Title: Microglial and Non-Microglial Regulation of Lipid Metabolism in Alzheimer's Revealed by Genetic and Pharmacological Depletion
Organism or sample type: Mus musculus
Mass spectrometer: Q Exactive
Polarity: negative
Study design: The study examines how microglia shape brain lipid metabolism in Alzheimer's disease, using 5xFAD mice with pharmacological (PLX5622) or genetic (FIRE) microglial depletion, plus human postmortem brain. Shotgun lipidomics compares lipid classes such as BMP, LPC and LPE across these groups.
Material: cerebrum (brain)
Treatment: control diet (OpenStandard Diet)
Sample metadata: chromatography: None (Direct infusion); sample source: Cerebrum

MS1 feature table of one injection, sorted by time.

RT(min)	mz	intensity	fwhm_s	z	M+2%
0.12	784.505	1.2e4	4	-	-
0.14	977.784	1.3e4	16	-	-
0.15	788.521	1.3e4	5	-	-
0.15	660.951	1.3e4	9	-	-
0.16	836.616	1.3e4	6	-	-
0.16	601.514	1.3e4	20	-	-
0.16	617.354	1.2e4	14	-	-
0.17	804.935	1.3e4	6	-	-
0.18	725.433	1.1e4	5	-	-
0.20	944.803	1.3e4	9	-	-
0.20	734.468	1.2e4	4	-	-
0.21	907.530	1.2e4	5	-	-
0.22	629.278	1.3e4	10	-	-
0.22	788.940	1.2e4	15	-	-
0.22	792.527	1.1e4	4	-	-
0.22	911.558	1.1e4	16	-	-
0.23	685.444	1.1e4	5	-	-
0.23	653.306	1.3e4	13	-	-
0.23	647.347	1.0e4	5	-	-
0.23	657.532	1.0e4	4	-	-
0.24	855.499	1.1e4	6	-	-
0.25	779.576	1.1e4	6	-	-
0.26	876.620	1.3e4	19	-	-
0.26	702.468	1.3e4	6	-	-
0.26	667.322	1.3e4	18	-	-
0.26	733.934	9.8e3	5	-	-
0.27	607.359	1.0e4	19	-	-
0.28	866.517	1.3e4	19	-	-
0.28	796.445	1.1e4	4	-	-
0.28	784.504	1.1e4	15	-	-
0.28	581.292	1.1e4	10	-	-
0.29	904.927	1.2e4	6	-	-
0.29	603.270	1.1e4	12	-	-
0.29	760.439	9.8e3	5	-	-
0.30	807.548	1.3e4	11	-	-
0.30	740.008	1.2e4	9	-	-
0.30	658.443	1.1e4	10	-	-
0.30	662.431	8.0e3	5	-	-
0.31	688.947	1.2e4	3	-	-
0.31	794.566	1.1e4	8	-	-
0.31	762.346	1.1e4	12	-	-
0.32	780.948	1.4e4	5	-	-
0.32	607.223	1.2e4	14	-	-
0.32	558.330	1.0e4	5	-	-
0.32	899.526	9.9e3	5	-	-
0.32	893.619	7.4e3	4	-	-
0.33	594.238	1.2e4	3	-	-
0.33	625.318	8.7e3	5	-	-
0.34	883.923	1.1e4	4	-	-
0.36	557.333	1.1e4	11	-	-
0.37	818.485	9.0e3	9	-	-
0.39	635.448	1.0e4	5	-	-
0.39	766.513	8.8e3	4	-	-
0.40	725.434	1.2e4	12	-	-
0.40	614.094	1.2e4	14	-	-
0.40	751.503	1.2e4	8	-	-
0.40	859.931	1.1e4	8	-	-
0.40	591.949	1.1e4	5	-	-
0.40	818.580	1.0e4	20	-	-
0.40	780.948	9.7e3	6	-	-
0.40	659.536	9.6e3	10	-	-
0.40	692.411	9.1e3	5	-	-
0.40	907.530	8.9e3	11	-	-
0.40	917.925	8.2e3	5	-	-
0.41	757.382	1.1e4	5	-	-
0.41	741.940	9.1e3	5	-	-
0.42	648.350	8.6e3	5	-	-
0.42	889.559	8.1e3	9	-	-
0.43	726.439	1.1e4	4	-	-
0.43	861.638	8.5e3	3	-	-
0.44	668.444	1.2e4	5	-	-
0.44	942.942	9.7e3	5	-	-
0.44	825.453	7.9e3	12	-	-
0.44	580.279	8.5e3	4	-	-
0.44	876.427	7.6e3	3	-	-
0.45	713.993	1.2e4	10	-	-
0.45	734.488	1.1e4	7	-	-
0.45	615.193	9.2e3	4	-	-
0.46	788.521	1.3e4	5	-	-
0.46	892.642	1.1e4	6	-	-
0.46	680.361	9.9e3	7	-	-
0.46	649.277	8.0e3	8	-	-
0.47	702.469	9.1e3	7	-	-
0.47	784.985	7.6e3	5	-	-
0.48	855.498	8.6e3	4	-	-
0.49	604.253	7.6e3	3	-	-
0.50	824.573	1.2e4	4	-	-
0.50	814.594	1.1e4	17	-	-
0.50	794.566	9.9e3	2	-	-
0.50	782.531	9.7e3	13	-	-
0.50	862.552	9.6e3	13	-	-
0.50	775.529	9.5e3	7	-	-
0.50	681.354	9.3e3	4	-	-
0.51	766.513	9.5e3	6	-	-
0.52	683.468	1.2e4	10	-	-
0.52	804.536	1.2e4	8	-	-
0.53	647.347	1.1e4	13	-	-
0.54	629.278	1.1e4	8	-	-
0.56	635.447	1.1e4	3	-	-
0.56	867.518	9.2e3	8	-	-
0.58	722.950	1.1e4	4	-	-
0.58	730.951	1.4e4	5	-	-
0.58	568.450	1.3e4	9	-	-
0.58	806.930	1.3e4	8	-	-
0.58	723.978	1.3e4	5	-	-
0.59	751.503	1.2e4	5	-	-
0.59	734.969	1.2e4	4	-	-
0.61	974.827	1.3e4	30	-	-
0.61	865.563	1.3e4	4	-	-
0.61	712.438	1.3e4	4	-	-
0.61	723.514	1.2e4	5	-	-
0.61	647.429	1.2e4	6	-	-
0.61	792.951	9.7e3	4	-	-
0.63	690.462	1.3e4	10	-	-
0.63	618.404	1.1e4	7	-	-
0.64	818.580	1.3e4	4	-	-
0.64	628.909	1.3e4	6	-	-
0.64	738.943	1.2e4	18	-	-
0.65	570.963	1.4e4	35	-	-
0.65	736.948	1.3e4	5	-	-
0.65	702.963	1.0e4	5	-	-
0.66	874.930	1.3e4	6	-	-
0.66	643.552	1.2e4	4	-	-
0.66	622.956	1.2e4	9	-	-
0.66	943.424	1.2e4	4	-	-
0.66	656.958	1.2e4	6	-	-
0.67	957.921	1.3e4	19	-	-
0.67	890.949	1.0e4	5	-	-
0.68	670.957	1.2e4	3	-	-
0.68	578.912	1.1e4	8	-	-
0.68	784.483	1.0e4	4	-	-
0.68	672.953	1.0e4	5	-	-
0.68	942.942	1.0e4	5	-	-
0.69	834.484	1.3e4	11	-	-
0.70	581.432	1.3e4	7	-	-
0.70	761.898	1.1e4	3	-	-
0.70	807.547	1.1e4	4	-	-
0.70	804.536	1.1e4	4	-	-
0.72	552.191	1.3e4	7	-	-
0.72	586.494	1.2e4	23	-	-
0.72	727.544	1.1e4	14	-	-
0.73	821.541	1.2e4	3	-	-
0.74	712.438	1.1e4	6	-	-
0.74	629.278	1.1e4	6	-	-
0.75	738.959	1.2e4	5	-	-
0.75	827.516	1.2e4	25	-	-
0.75	896.978	1.2e4	9	-	-
0.75	582.281	1.2e4	10	-	-
0.75	751.436	1.2e4	4	-	-
0.75	790.956	1.2e4	7	-	-
0.75	916.919	1.1e4	4	-	-
0.75	813.581	9.4e3	4	-	-
0.76	740.383	1.1e4	4	-	-
0.76	845.643	1.1e4	5	-	-
0.76	824.958	9.0e3	3	-	-
0.77	943.424	1.2e4	5	-	-
0.77	734.969	1.2e4	8	-	-
0.77	838.936	1.1e4	6	-	-
0.77	702.962	1.1e4	8	-	-
0.77	741.376	1.0e4	2	-	-
0.78	774.961	1.3e4	52	-	-
0.78	880.942	1.1e4	4	-	-
0.78	765.524	1.1e4	10	-	-
0.78	590.968	9.6e3	6	-	-
0.78	815.561	1.2e4	23	-	-
0.78	950.919	1.2e4	4	-	-
0.78	892.614	1.1e4	9	-	-
0.79	811.895	1.2e4	4	-	-
0.79	761.898	1.1e4	5	-	-
0.79	724.964	9.4e3	6	-	-
0.80	857.928	1.3e4	7	-	-
0.80	645.910	1.1e4	7	-	-
0.80	656.958	1.1e4	4	-	-
0.80	623.350	9.3e3	15	-	-
0.80	673.552	8.4e3	20	-	-
0.81	801.545	9.7e3	15	-	-
0.81	557.333	8.4e3	3	-	-
0.82	638.950	7.7e3	4	-	-
0.83	578.912	1.2e4	10	-	-
0.83	690.462	1.2e4	13	-	-
0.83	572.959	9.8e3	7	-	-
0.84	922.918	1.3e4	7	-	-
0.84	791.937	1.2e4	5	-	-
0.85	566.951	1.0e4	13	-	-
0.85	722.969	8.6e3	7	-	-
0.85	809.515	1.2e4	8	-	-
0.85	861.546	1.1e4	12	-	-
0.85	893.534	1.1e4	5	-	-
0.85	853.575	8.8e3	3	-	-
0.86	741.376	1.2e4	8	-	-
0.86	618.404	1.2e4	4	-	-
0.86	690.963	9.7e3	5	-	-
0.87	640.966	1.0e4	6	-	-
0.87	598.494	1.0e4	6	-	-
0.87	558.979	8.5e3	5	-	-
0.88	740.959	1.1e4	19	-	-
0.90	976.420	1.0e4	8	-	-
0.91	865.563	8.0e3	6	-	-
0.91	557.333	7.4e3	4	-	-
0.92	669.455	1.0e4	7	-	-
0.92	608.960	9.5e3	9	-	-
0.92	738.960	9.3e3	5	-	-
0.92	927.933	9.3e3	4	-	-
0.92	984.824	6.8e3	4	-	-
0.92	574.378	1.3e4	10	-	-
0.92	559.377	9.4e3	10	-	-
0.92	771.529	8.6e3	5	-	-
0.92	920.942	8.5e3	9	-	-
0.92	754.955	8.4e3	7	-	-
0.92	818.838	8.3e3	9	-	-
0.93	820.947	9.1e3	11	-	-
0.93	625.952	7.7e3	5	-	-
0.94	673.339	9.6e3	9	-	-
0.94	552.271	9.0e3	7	-	-
0.94	851.524	7.5e3	4	-	-
0.95	606.962	1.1e4	5	-	-
0.95	690.462	1.0e4	7	-	-
0.96	747.977	1.2e4	7	-	-
0.98	672.953	7.1e3	4	-	-
0.99	617.354	1.2e4	10	-	-
0.99	861.638	9.8e3	7	-	-
0.99	837.580	8.7e3	3	-	-
0.99	784.504	8.6e3	6	-	-
0.99	840.952	1.3e4	43	-	-
0.99	601.320	1.2e4	21	-	-
0.99	725.992	1.1e4	3	-	-
0.99	865.562	1.0e4	6	-	-
0.99	593.459	1.0e4	4	-	-
0.99	790.956	9.3e3	12	-	-
0.99	625.318	7.1e3	5	-	-
1.00	892.615	1.2e4	5	-	-
1.00	874.955	1.2e4	31	-	-
1.00	590.969	1.2e4	20	-	-
1.00	553.184	1.1e4	8	-	-
1.00	924.932	1.1e4	12	-	-
1.00	618.446	1.0e4	6	-	-
1.00	807.498	1.0e4	7	-	-
1.00	603.403	1.0e4	11	-	-
1.00	645.910	1.0e4	5	-	-
1.00	607.959	9.6e3	6	-	-
1.00	676.963	9.1e3	13	-	-
1.00	719.199	8.5e3	7	-	-
1.00	993.923	8.4e3	12	-	-
1.00	823.529	8.3e3	10	-	-
1.00	722.950	8.1e3	6	-	-
1.01	896.979	1.3e4	35	-	-
1.01	971.940	1.3e4	51	-	-
1.01	687.355	1.2e4	4	-	-
1.01	556.983	8.9e3	13	-	-
1.01	623.954	8.7e3	6	-	-
1.03	624.970	1.3e4	38	-	-
1.03	674.967	1.3e4	34	-	-
1.03	604.965	1.3e4	21	-	-
1.03	849.844	1.3e4	10	-	-
1.03	940.947	1.0e4	16	-	-
1.03	868.561	1.0e4	9	-	-
1.03	575.372	1.0e4	13	-	-
1.03	740.382	1.0e4	30	-	-
1.03	712.439	9.1e3	3	-	-
1.03	608.975	8.7e3	4	-	-
1.03	826.955	7.9e3	6	-	-
1.03	727.544	7.2e3	3	-	-
1.04	902.951	1.2e4	39	-	-
1.04	704.942	9.1e3	5	-	-
1.05	918.945	1.0e4	17	-	-
1.05	620.945	9.6e3	4	-	-
1.05	652.965	7.7e3	6	-	-
1.06	906.924	1.1e4	29	-	-
1.06	942.942	9.7e3	6	-	-
1.06	568.450	8.7e3	6	-	-
1.06	804.536	7.7e3	4	-	-
1.07	611.283	1.1e4	18	-	-
1.07	573.958	1.0e4	7	-	-
1.07	561.962	8.5e3	5	-	-
1.07	638.950	7.8e3	2	-	-
1.08	558.963	1.1e4	18	-	-
1.08	627.451	1.0e4	4	-	-
1.08	606.962	9.8e3	4	-	-
1.08	813.543	8.2e3	7	-	-
1.09	858.943	1.2e4	27	-	-
1.11	760.484	1.1e4	7	-	-
1.11	723.515	8.0e3	4	-	-
1.12	669.345	1.3e4	12	-	-
1.12	558.979	1.2e4	25	-	-
1.12	961.936	1.2e4	29	-	-
1.12	846.526	1.2e4	18	-	-
1.12	887.608	1.1e4	4	-	-
1.12	571.380	1.1e4	24	-	-
1.12	822.524	1.1e4	4	-	-
1.12	719.199	1.1e4	7	-	-
1.12	619.398	1.0e4	5	-	-
1.12	807.532	9.5e3	5	-	-
1.12	893.534	9.3e3	6	-	-
1.12	917.537	8.7e3	6	-	-
1.12	722.969	8.6e3	14	-	-
1.12	581.292	1.4e4	50	-	-
1.12	586.494	1.0e4	3	-	-
1.12	796.985	1.0e4	14	-	-
1.12	759.433	1.0e4	4	-	-
1.12	660.551	9.4e3	3	-	-
1.12	888.848	9.0e3	9	-	-
1.12	798.536	8.9e3	4	-	-
1.12	783.930	8.2e3	11	-	-
1.12	625.318	7.3e3	4	-	-
1.13	702.962	1.3e4	36	-	-
1.13	986.914	1.2e4	2	-	-
1.13	920.942	1.2e4	10	-	-
1.13	721.860	1.1e4	20	-	-
1.13	626.966	1.1e4	28	-	-
1.13	559.377	1.0e4	8	-	-
1.13	769.389	9.9e3	4	-	-
1.14	659.324	1.3e4	20	-	-
1.14	649.360	1.3e4	16	-	-
1.14	843.431	1.2e4	4	-	-
1.14	741.377	1.1e4	3	-	-
1.14	681.313	1.1e4	13	-	-
1.14	678.906	1.1e4	9	-	-
1.14	720.953	9.9e3	20	-	-
1.14	730.951	9.5e3	13	-	-
1.14	919.835	9.5e3	8	-	-
1.14	693.386	8.7e3	4	-	-
1.14	593.951	8.6e3	5	-	-
1.14	617.354	8.1e3	7	-	-
1.14	833.928	7.3e3	3	-	-
1.15	567.407	1.2e4	27	-	-
1.15	958.938	1.2e4	8	-	-
1.15	593.459	9.2e3	14	-	-
1.15	851.524	8.5e3	3	-	-
1.17	908.941	1.3e4	43	-	-
1.17	861.942	1.0e4	4	-	-
1.17	796.511	9.7e3	16	-	-
1.17	722.950	9.7e3	5	-	-
1.18	986.934	1.2e4	13	-	-
1.18	568.449	1.1e4	3	-	-
1.20	557.963	1.3e4	33	-	-
1.20	575.372	1.3e4	12	-	-
1.20	666.342	1.3e4	43	-	-
1.21	734.953	1.2e4	40	-	-
1.21	585.313	9.7e3	10	-	-
1.21	627.451	9.7e3	4	-	-
1.22	748.483	1.2e4	10	-	-
1.22	693.386	1.2e4	3	-	-
1.22	572.959	1.2e4	16	-	-
1.22	866.500	1.1e4	9	-	-
1.22	740.959	1.0e4	10	-	-
1.22	876.952	9.9e3	5	-	-
1.22	575.281	9.7e3	13	-	-
1.22	676.963	9.7e3	10	-	-
1.23	726.960	1.1e4	12	-	-
1.23	690.462	1.0e4	12	-	-
1.23	585.450	9.5e3	4	-	-
1.24	692.957	1.3e4	46	-	-
1.24	917.536	1.0e4	4	-	-
1.24	893.534	9.6e3	3	-	-
1.24	722.950	8.5e3	4	-	-
1.25	792.952	1.3e4	47	-	-
1.25	736.984	1.3e4	20	-	-
1.25	937.938	1.2e4	41	-	-
1.25	553.184	1.2e4	35	-	-
1.25	623.954	1.0e4	7	-	-
1.25	809.429	1.0e4	9	-	-
1.25	974.931	9.4e3	9	-	-
1.25	811.895	8.7e3	4	-	-
1.26	704.958	1.3e4	58	-	-
1.26	741.941	1.2e4	18	-	-
1.26	668.443	1.1e4	10	-	-
1.26	797.530	1.1e4	9	-	-
1.26	776.957	1.1e4	18	-	-
1.26	557.333	9.6e3	5	-	-
1.26	808.946	8.6e3	6	-	-
1.26	807.499	8.5e3	7	-	-
1.26	735.478	8.4e3	4	-	-
1.26	838.537	7.7e3	6	-	-
1.26	760.439	1.3e4	34	-	-
1.26	724.964	1.2e4	38	-	-
1.26	840.563	1.1e4	33	-	-
1.26	673.551	1.1e4	24	-	-
1.26	573.957	9.8e3	10	-	-
1.26	919.835	9.6e3	4	-	-
1.26	924.953	9.4e3	4	-	-
1.26	741.376	9.3e3	4	-	-
1.27	656.941	1.2e4	29	-	-
1.27	790.956	1.2e4	21	-	-
1.27	886.919	1.0e4	12	-	-
1.27	738.959	9.6e3	15	-	-
1.28	791.938	1.3e4	14	-	-
1.28	720.953	1.3e4	11	-	-
1.28	888.934	1.3e4	38	-	-
1.28	625.318	1.2e4	12	-	-
1.28	647.429	1.1e4	18	-	-
1.28	863.609	1.1e4	7	-	-
1.28	559.377	7.6e3	4	-	-
1.29	865.562	1.3e4	9	-	-
1.29	863.655	1.2e4	9	-	-
1.29	602.410	1.2e4	54	-	-
1.29	669.345	1.2e4	10	-	-
1.29	714.370	1.2e4	7	-	-
1.29	683.468	1.2e4	4	-	-
1.29	824.572	1.2e4	4	-	-
1.29	575.281	1.1e4	17	-	-
